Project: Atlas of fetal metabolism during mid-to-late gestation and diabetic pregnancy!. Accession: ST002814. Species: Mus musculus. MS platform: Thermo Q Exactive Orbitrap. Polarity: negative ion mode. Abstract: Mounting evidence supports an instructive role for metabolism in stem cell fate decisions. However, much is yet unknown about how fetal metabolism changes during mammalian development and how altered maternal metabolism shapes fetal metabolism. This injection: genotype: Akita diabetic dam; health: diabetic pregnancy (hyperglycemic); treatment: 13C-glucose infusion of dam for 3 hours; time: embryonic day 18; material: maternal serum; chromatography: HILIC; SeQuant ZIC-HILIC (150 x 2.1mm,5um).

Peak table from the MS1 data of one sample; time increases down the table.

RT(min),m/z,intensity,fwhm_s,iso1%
20.38,492.789,2.3e4,82,-
20.44,184.892,3.3e4,25,-
20.44,476.814,2.8e4,164,-
20.44,292.874,2.4e4,89,-
20.55,270.892,7.9e4,92,-
20.55,287.992,1.6e4,99,-
20.61,210.925,5.8e4,82,-
20.61,330.859,4.3e4,99,-
20.61,266.010,2.9e4,85,-
20.67,370.851,6.1e4,92,-
20.67,430.817,2.5e4,98,-
20.67,78.957,2.0e4,225,-
20.73,514.799,1.9e4,81,-
20.79,310.884,1.8e4,78,-
20.79,182.994,1.8e4,32,-
20.85,183.028,1.1e5,98,-
20.85,352.840,2.7e4,75,-
20.85,103.997,2.0e4,311,-
20.91,182.943,2.6e4,96,-
21.09,256.901,2.4e4,294,-
21.15,182.938,1.1e5,28,-
21.15,376.859,7.0e4,184,-
21.15,120.011,1.6e4,301,-
21.27,320.889,2.6e4,183,-
21.27,94.970,1.9e4,28,-
21.32,354.902,2.2e4,148,-
21.44,101.059,3.2e5,21,-
21.44,182.898,9.3e4,42,-
21.44,316.881,2.0e4,148,-
21.44,274.918,1.6e4,133,-
21.44,547.953,1.5e4,155,-
21.50,352.895,2.0e4,126,-
21.50,416.831,1.8e4,129,-
21.50,337.866,1.5e4,150,-
21.56,314.885,2.1e5,162,-
21.56,182.988,9.3e4,45,-
21.56,184.931,3.8e4,80,-
21.56,194.963,3.1e4,136,-
21.56,198.948,3.1e4,143,-
21.56,526.846,2.1e4,108,-
21.56,308.056,1.6e4,172,-
21.61,154.958,1.0e5,150,-
21.61,154.971,6.5e4,136,-
21.61,525.971,1.7e4,165,-
21.61,414.882,1.5e4,129,-
21.67,250.947,4.9e5,139,-
21.67,120.971,2.3e5,345,-
21.67,182.956,7.7e4,248,-
21.67,182.955,7.6e4,69,-
21.67,330.921,3.5e4,151,-
21.67,252.943,3.5e4,132,-
21.67,315.884,3.3e4,159,-
21.67,118.950,2.8e4,167,-
21.67,232.936,2.5e4,129,-
21.67,566.838,1.6e4,108,-
21.73,294.910,6.8e4,175,-
21.73,178.974,3.9e4,301,-
21.73,255.918,3.3e4,156,-
21.73,460.841,1.9e4,263,-
21.78,328.924,3.4e5,165,-
21.78,243.979,4.3e4,338,-
21.78,254.930,3.6e4,140,-
21.78,448.869,1.6e4,125,-
21.78,436.866,1.6e4,165,-
21.84,172.969,4.4e5,154,-
21.84,254.918,3.2e5,153,-
21.84,354.877,1.4e5,156,16
21.84,176.940,3.0e4,154,-
21.84,447.994,1.8e4,135,-
21.84,198.916,1.7e4,129,-
21.90,336.867,7.4e4,181,-
21.90,276.900,3.8e4,164,-
21.90,173.969,2.3e4,140,-
21.90,492.833,1.8e4,129,-
21.96,101.059,3.1e5,17,-
21.96,194.951,2.1e5,178,-
21.96,232.948,4.4e4,133,-
21.96,492.858,2.1e4,115,-
21.96,234.956,1.6e4,201,-
21.96,430.871,1.5e4,115,-
22.07,332.895,9.1e4,159,-
22.07,176.934,6.0e4,150,-
22.13,251.946,5.1e4,143,-
22.19,329.923,5.8e4,162,-
22.19,292.915,3.9e4,122,-
22.19,158.942,3.8e4,271,-
22.19,174.966,1.5e4,147,-
22.24,171.076,3.0e4,79,-
22.24,245.977,1.8e4,281,-
22.24,136.961,1.6e4,202,-
22.30,370.892,2.5e4,126,-
22.30,256.915,2.2e4,143,-
22.30,288.069,2.0e4,143,-
22.36,114.950,4.6e4,178,-
22.36,276.925,3.5e4,129,-
22.36,96.959,1.9e4,258,-
22.36,372.913,1.9e4,148,-
22.36,136.050,1.5e4,62,-
22.42,109.039,2.9e4,58,-
22.42,112.934,2.2e4,142,-
